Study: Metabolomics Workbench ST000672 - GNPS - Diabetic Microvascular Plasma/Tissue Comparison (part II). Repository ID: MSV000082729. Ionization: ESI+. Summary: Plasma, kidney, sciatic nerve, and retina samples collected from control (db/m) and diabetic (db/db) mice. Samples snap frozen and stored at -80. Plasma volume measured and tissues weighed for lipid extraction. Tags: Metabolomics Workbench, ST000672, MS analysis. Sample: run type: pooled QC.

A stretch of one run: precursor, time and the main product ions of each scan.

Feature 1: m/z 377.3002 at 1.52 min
```text
256.9641   100
377.2988   34
317.1766   10
98.9757   5
59.0620   3
196.9171   3
274.9769   3
317.0285   2
154.9348   2
342.2610   2
```

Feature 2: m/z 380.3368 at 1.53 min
```text
363.3089   100
380.3382   39
195.1210   20
89.0585   7
279.0968   7
133.0858   6
85.1004   6
177.1104   5
57.0733   5
345.2822   4
363.2026   4
102.1283   3
99.1160   3
345.3044   3
363.3519   2
307.1618   2
```

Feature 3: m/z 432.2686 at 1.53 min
```text
432.2740   100
367.1884   50
368.1975   37
240.1019   18
184.0687   15
372.1867   14
415.2645   13
100.1114   12
296.1969   11
268.1450   11
88.1153   10
295.1933   9
372.2109   7
104.1046   5
414.3073   5
102.1311   5
391.1097   5
166.0562   5
```

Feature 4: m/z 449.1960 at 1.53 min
```text
449.1929   100
59.0639   4
184.0761   3
367.1936   3
431.8763   1
432.2503   1
```

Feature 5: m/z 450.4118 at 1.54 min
```text
433.2097   100
60.0815   19
85.0327   19
144.0991   18
391.2814   13
368.2061   12
155.0686   11
266.1069   10
67.0576   9
415.2846   9
309.1973   7
59.0654   6
88.1134   6
69.0785   5
127.0841   5
119.0851   5
372.2436   4
367.1931   4
```

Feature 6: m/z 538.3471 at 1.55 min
```text
538.3393   100
397.2949   59
184.0741   16
520.3022   13
480.3382   5
478.2750   4
283.0338   4
478.3343   3
100.1118   3
367.2012   3
281.0582   2
497.2724   2
496.3287   2
71.0877   2
```

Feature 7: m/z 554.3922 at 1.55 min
```text
496.3371   100
184.0729   15
554.3887   14
478.3279   6
104.1080   2
```

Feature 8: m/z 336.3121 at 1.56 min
```text
319.2824   100
151.0949   30
336.3086   28
89.0595   7
319.1992   6
85.1038   4
253.1422   3
133.0847   3
99.1177   3
57.0728   3
319.2164   3
318.2715   3
157.0973   3
276.2571   3
119.0905   3
71.0853   3
193.1077   2
```

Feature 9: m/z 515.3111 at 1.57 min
```text
515.3129   100
478.3327   15
485.7701   8
104.1086   8
478.2553   6
419.2614   5
313.2736   4
513.6804   4
368.1985   4
449.1992   3
184.0717   3
431.1798   3
476.7751   3
295.2013   2
456.2520   2
236.9863   2
479.3129   2
431.2079   2
```

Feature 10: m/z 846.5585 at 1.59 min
```text
518.3193   100
459.2455   12
```

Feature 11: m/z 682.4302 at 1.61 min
```text
518.3148   100
605.2833   40
184.0735   38
664.3799   26
632.3944   22
624.3720   19
622.3809   15
499.3175   12
518.8196   12
664.3214   11
300.2902   11
623.3004   11
262.0786   9
459.2475   7
595.3861   7
390.2025   7
665.3096   6
496.3343   6
```

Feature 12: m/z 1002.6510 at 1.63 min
```text
1002.6512   100
496.3380   8
991.6721   5
518.3190   4
519.3254   2
510.3569   1
942.4642   1
924.5563   1
184.0726   1
478.3278   1
910.5398   1
522.3510   1
104.1092   1
954.5683   1
757.4056   1
459.2464   1
497.3429   1
992.6954   1
```

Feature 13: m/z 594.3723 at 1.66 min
```text
594.3719   100
184.0725   39
534.2828   14
478.2586   10
431.1836   6
104.1080   6
419.1842   5
475.2111   5
453.3204   4
162.9460   3
592.4088   1
535.2410   1
295.1967   1
535.2775   1
86.0976   1
236.9822   1
125.0005   1
```

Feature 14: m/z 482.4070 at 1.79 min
```text
341.2964   100
465.2870   96
104.1079   49
464.3070   43
465.3779   41
184.0737   25
339.2901   24
437.2881   19
340.2891   18
195.1432   11
283.1748   10
353.2317   9
480.8285   8
421.2637   7
125.0003   7
424.2804   6
195.1312   6
480.8715   5
```

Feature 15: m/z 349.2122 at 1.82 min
```text
349.2108   100
314.9343   5
296.9106   4
308.2537   3
331.9453   3
286.8949   1
296.9397   1
272.9623   1
266.1911   1
81.0662   1
332.2345   1
332.0159   1
185.1371   1
169.0768   1
163.0530   1
151.1476   1
```

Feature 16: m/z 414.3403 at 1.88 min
```text
414.3370   100
88.1133   21
355.2704   14
379.3122   7
102.1292   6
397.3326   4
91.0562   3
351.3316   3
131.0851   2
361.3137   2
354.2357   2
93.0688   2
129.0625   1
113.0574   1
79.0540   1
59.0616   1
105.0762   1
351.3091   1
```

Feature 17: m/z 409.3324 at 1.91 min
```text
265.1765   100
149.0246   80
165.0885   69
392.3470   68
179.1082   59
280.1943   51
349.0589   43
151.0772   38
219.1347   34
57.0703   34
168.0417   30
293.2182   26
392.2931   15
348.9956   14
```

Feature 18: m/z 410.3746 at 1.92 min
```text
410.3736   100
59.0630   21
393.2993   21
100.1132   17
375.2589   10
311.1609   9
369.2101   9
102.1285   7
149.0257   5
88.1190   4
393.2623   4
393.3435   4
375.2331   3
369.2278   3
262.9726   3
97.0630   3
95.0820   3
165.0935   2
```

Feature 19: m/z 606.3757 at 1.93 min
```text
606.3741   100
465.3174   22
184.0710   16
548.3636   6
529.2786   4
547.2861   3
548.3080   3
588.3595   3
547.3015   2
339.2755   1
589.3196   1
588.3333   1
548.3810   1
546.2282   1
532.3354   1
405.2983   1
465.3639   1
465.3756   1
```

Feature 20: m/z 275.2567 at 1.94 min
```text
154.9768   100
113.9512   49
256.9604   38
192.1133   38
214.9549   38
215.0355   27
131.9651   26
275.2534   25
243.1050   19
230.1489   18
98.9816   18
184.0695   16
215.0499   13
89.0370   11
233.1369   9
57.0730   9
174.0064   8
155.9656   8
```

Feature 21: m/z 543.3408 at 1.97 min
```text
543.3423   100
59.0631   8
59.0715   2
```

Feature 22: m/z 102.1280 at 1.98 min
```text
102.1297   100
60.0481   44
60.0844   33
58.0682   1
74.1000   1
```

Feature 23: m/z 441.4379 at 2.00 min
```text
88.1119   100
367.1898   71
398.2790   46
269.3009   43
423.3148   27
367.2154   25
423.3034   18
184.0720   18
100.1101   17
59.0624   17
88.1224   16
86.1014   12
381.3399   8
267.3105   7
59.0722   7
102.1259   7
```

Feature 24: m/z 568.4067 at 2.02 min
```text
510.3551   100
568.3986   19
184.0729   13
492.3438   7
104.1077   2
```

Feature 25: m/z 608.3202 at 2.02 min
```text
608.3204   100
184.0729   62
548.3054   17
492.2730   12
467.3381   8
104.1084   8
489.2253   7
445.1988   6
492.2966   5
433.2042   5
548.2824   4
309.2069   2
482.3594   2
162.9469   2
548.2357   1
166.0621   1
429.1991   1
86.0985   1
```

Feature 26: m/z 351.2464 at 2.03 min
```text
351.2511   100
334.3065   54
197.1358   9
333.2648   8
151.1020   7
193.0626   6
316.9269   5
121.1016   5
90.0660   4
197.1419   4
88.1216   3
151.0936   3
268.1490   2
250.1497   2
197.1177   2
124.0753   2
```

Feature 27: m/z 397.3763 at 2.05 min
```text
352.3199   100
335.2964   36
380.2929   34
397.3748   25
296.1995   15
270.2307   13
288.2419   12
295.1935   6
356.2228   6
204.1804   5
119.0902   5
123.1183   4
95.0860   3
186.1371   3
133.1011   3
317.2902   3
203.1760   3
67.0576   3
```

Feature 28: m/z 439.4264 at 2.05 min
```text
439.4251   100
267.2859   91
88.1134   70
285.2991   54
421.2912   54
376.3179   29
266.2807   17
284.2933   14
386.3131   14
365.2616   9
250.1802   8
319.1951   8
59.0631   8
352.3194   6
379.2195   5
240.1567   4
239.1490   4
396.2626   4
```

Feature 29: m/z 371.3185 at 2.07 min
```text
336.3216   100
266.9909   96
59.0649   92
168.9789   55
354.3378   34
355.0771   30
353.1953   30
73.0482   26
353.0473   23
336.2966   22
313.1731   21
88.1123   17
186.0038   17
152.0222   15
83.0901   11
131.0919   9
93.0677   8
129.0596   5
```

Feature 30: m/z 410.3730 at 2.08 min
```text
410.3740   100
59.0633   25
100.1133   2
311.1725   2
335.2968   1
392.2947   1
393.3596   1
88.1118   1
132.1395   1
352.3141   1
223.1297   1
84.0840   1
336.2658   1
369.2022   1
350.1258   1
336.2498   1
151.0291   1
282.1601   1
```
